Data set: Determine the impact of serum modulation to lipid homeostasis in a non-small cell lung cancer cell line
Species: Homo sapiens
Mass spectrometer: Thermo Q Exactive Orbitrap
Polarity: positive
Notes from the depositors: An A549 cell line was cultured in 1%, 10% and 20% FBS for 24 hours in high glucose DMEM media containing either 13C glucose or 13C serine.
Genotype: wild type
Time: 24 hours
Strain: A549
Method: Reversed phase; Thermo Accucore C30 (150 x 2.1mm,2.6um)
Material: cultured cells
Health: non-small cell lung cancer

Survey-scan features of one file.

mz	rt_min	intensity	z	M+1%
793.692	18.43	1.8e7	1	23
700.526	18.43	3.3e6	1	41
760.585	18.44	4.0e8	1	48
763.594	18.44	2.4e8	1	49
773.627	18.44	1.9e8	1	69
777.640	18.44	1.6e8	1	41
771.620	18.44	1.3e8	-	-
772.624	18.44	1.3e8	-	-
770.617	18.44	9.3e7	-	-
769.614	18.44	7.6e7	-	-
768.610	18.44	5.7e7	-	-
785.666	18.44	4.8e7	1	52
789.678	18.44	4.7e7	1	39
767.607	18.44	4.2e7	-	-
783.568	18.44	2.1e6	-	-
704.557	18.44	1.3e6	1	44
803.630	18.46	1.1e7	1	50
797.705	18.47	1.4e6	-	-
571.577	18.49	3.7e6	1	41
553.567	18.49	2.0e6	1	40
785.574	18.50	2.4e6	-	-
1222.340	18.50	1.6e6	1	70
1220.341	18.50	1.3e6	-	-
782.564	18.52	4.2e6	-	-
789.608	18.53	1.7e8	1	48
786.599	18.53	1.6e8	1	48
801.648	18.53	4.1e7	1	56
799.641	18.53	3.2e7	1	70
805.661	18.53	2.9e7	1	32
797.634	18.53	1.9e7	-	-
798.638	18.53	1.7e7	-	-
795.628	18.53	1.0e7	-	-
796.631	18.53	9.9e6	-	-
813.688	18.53	6.1e6	1	55
809.674	18.53	5.9e6	1	49
811.588	18.53	2.9e6	1	52
792.550	18.53	2.6e6	1	49
821.715	18.53	2.1e6	1	25
1221.342	18.53	1.6e6	-	-
817.702	18.54	6.6e6	1	36
808.580	18.54	3.1e6	1	49
816.421	18.54	1.8e6	1	41
738.542	18.55	1.3e6	1	45
820.356	18.56	5.9e6	1	36
760.302	18.57	7.0e7	1	31
777.327	18.57	4.6e7	1	29
782.282	18.57	1.6e6	1	34
801.326	18.57	1.3e6	1	32
841.631	18.59	1.3e6	-	-
731.580	18.60	3.0e6	-	-
718.537	18.61	1.9e7	1	45
721.547	18.61	4.9e6	1	40
733.589	18.61	3.4e6	1	50
730.575	18.61	2.9e6	-	-
825.650	18.61	2.3e6	1	72
729.574	18.61	2.2e6	-	-
823.644	18.61	1.8e6	1	82
829.668	18.61	1.7e6	-	-
706.573	18.61	1.4e6	-	-
577.518	18.61	1.3e6	1	47
737.601	18.61	1.3e6	1	41
727.567	18.61	1.2e6	-	-
728.570	18.62	1.6e6	-	-
810.599	18.63	1.1e7	1	41
813.613	18.63	5.5e6	-	-
753.552	18.63	2.4e6	1	42
750.543	18.64	6.4e6	1	45
747.564	18.65	1.3e7	1	40
726.542	18.65	4.2e6	1	41
759.605	18.65	2.4e6	-	-
766.536	18.65	1.3e6	1	50
744.554	18.66	3.1e7	1	46
758.602	18.66	2.2e6	-	-
756.593	18.66	2.1e6	-	-
757.597	18.66	2.1e6	-	-
603.534	18.66	1.7e6	1	43
754.587	18.66	1.6e6	-	-
761.608	18.66	1.4e6	-	-
755.590	18.66	1.4e6	-	-
729.553	18.66	1.3e6	1	35
836.614	18.67	4.0e6	1	54
774.316	18.67	3.6e6	1	33
791.342	18.67	2.6e6	1	30
751.595	18.69	1.3e6	-	-
732.588	18.70	4.1e6	-	-
748.585	18.70	2.7e6	-	-
783.603	18.72	2.4e6	1	74
782.600	18.72	2.3e6	-	-
696.649	18.72	1.4e6	1	53
779.590	18.72	1.4e6	-	-
768.554	18.73	9.7e7	1	49
627.534	18.73	4.4e6	1	41
790.535	18.73	4.2e6	1	48
780.593	18.73	2.3e6	-	-
781.596	18.73	2.0e6	-	-
778.586	18.73	1.3e6	-	-
812.615	18.74	8.4e6	-	-
814.619	18.74	2.8e6	-	-
738.543	18.74	2.7e6	1	44
794.568	18.74	1.4e6	-	-
831.678	18.75	1.2e6	1	44
829.647	18.76	1.1e7	1	50
815.625	18.76	7.3e6	1	51
790.559	18.77	1.8e6	1	46
764.637	18.77	1.3e6	-	-
575.540	18.81	4.1e6	1	32
580.495	18.82	1.4e6	1	37
537.535	18.83	3.8e6	1	30
768.590	18.83	1.4e6	1	50
779.618	18.86	1.6e6	1	39
1294.362	18.86	1.3e6	1	121
818.605	18.87	2.4e6	1	49
752.560	18.89	3.0e6	1	41
726.543	18.90	5.1e6	1	42
729.553	18.90	1.7e6	1	39
537.394	18.91	1.3e6	1	32
532.439	18.92	6.3e6	1	29
515.413	18.92	2.5e6	1	30
779.630	18.95	4.2e7	1	40
718.575	18.95	1.7e7	-	-
774.601	18.95	1.5e7	1	46
777.611	18.95	1.4e7	1	41
776.559	18.95	9.1e6	1	47
800.616	18.95	8.3e6	1	58
803.626	18.95	7.3e6	1	42
728.608	18.95	6.4e6	1	54
732.621	18.95	5.4e6	-	-
789.649	18.95	3.8e6	1	50
787.643	18.95	3.2e6	1	61
785.637	18.95	2.0e6	-	-
838.631	18.95	1.9e6	1	51
793.663	18.95	1.9e6	1	30
786.639	18.95	1.8e6	-	-
841.641	18.95	1.3e6	-	-
784.634	18.95	1.2e6	-	-
783.630	18.95	1.2e6	-	-
758.222	18.95	4.5e7	1	74
726.601	18.95	3.9e6	-	-
734.628	18.95	2.3e6	1	60
721.584	18.95	1.7e6	-	-
719.578	18.98	7.7e6	-	-
724.594	18.98	2.1e6	1	61
760.643	18.98	1.9e6	-	-
722.588	18.98	1.4e6	-	-
744.591	18.99	6.6e7	1	48
766.572	18.99	2.4e6	1	41
727.605	18.99	2.2e6	-	-
753.621	18.99	1.5e6	-	-
843.647	18.99	1.2e6	1	43
770.606	19.00	2.4e7	1	46
773.616	19.00	3.3e6	-	-
737.586	19.03	4.4e6	1	43
732.554	19.03	2.6e6	1	44
860.295	19.05	9.1e6	1	26
877.321	19.05	8.2e6	1	31
702.543	19.07	3.2e7	1	45
705.553	19.07	8.2e6	1	35
794.605	19.07	8.2e6	1	47
717.594	19.07	3.5e6	1	40
713.580	19.07	2.4e6	-	-
724.525	19.07	2.3e6	1	40
714.583	19.07	2.0e6	-	-
711.573	19.07	1.3e6	-	-
715.587	19.08	3.2e6	-	-
716.590	19.08	2.4e6	-	-
820.620	19.08	1.8e6	1	53
712.577	19.08	1.5e6	-	-
731.570	19.10	2.3e6	1	33
720.590	19.11	1.5e7	1	40
728.559	19.11	8.1e6	1	40
735.641	19.11	7.3e6	1	48
733.634	19.11	6.6e6	1	60
745.674	19.11	6.1e6	1	37
723.600	19.11	5.8e6	1	41
743.668	19.11	5.1e6	1	41
731.628	19.11	4.7e6	-	-
739.655	19.11	4.3e6	1	38
749.686	19.11	4.1e6	1	29
729.621	19.11	2.4e6	-	-
766.672	19.11	2.1e6	-	-
749.616	19.14	3.7e7	1	44
759.648	19.14	1.8e7	1	53
763.662	19.14	1.5e7	1	31
757.642	19.14	1.3e7	1	61
753.628	19.14	3.6e6	1	71
522.597	19.14	2.8e6	1	39
767.675	19.14	2.7e6	1	38
775.701	19.14	2.6e6	1	37
746.606	19.15	8.2e7	1	50
752.559	19.15	3.4e7	1	48
772.620	19.15	2.6e7	1	56
755.569	19.15	1.3e7	1	36
775.631	19.15	1.1e7	1	38
755.635	19.15	7.1e6	1	68
769.615	19.15	2.9e6	-	-
771.688	19.15	2.9e6	1	49
767.608	19.15	2.9e6	-	-
765.601	19.15	2.4e6	-	-
597.568	19.16	1.3e6	1	40
774.539	19.16	2.1e6	1	49
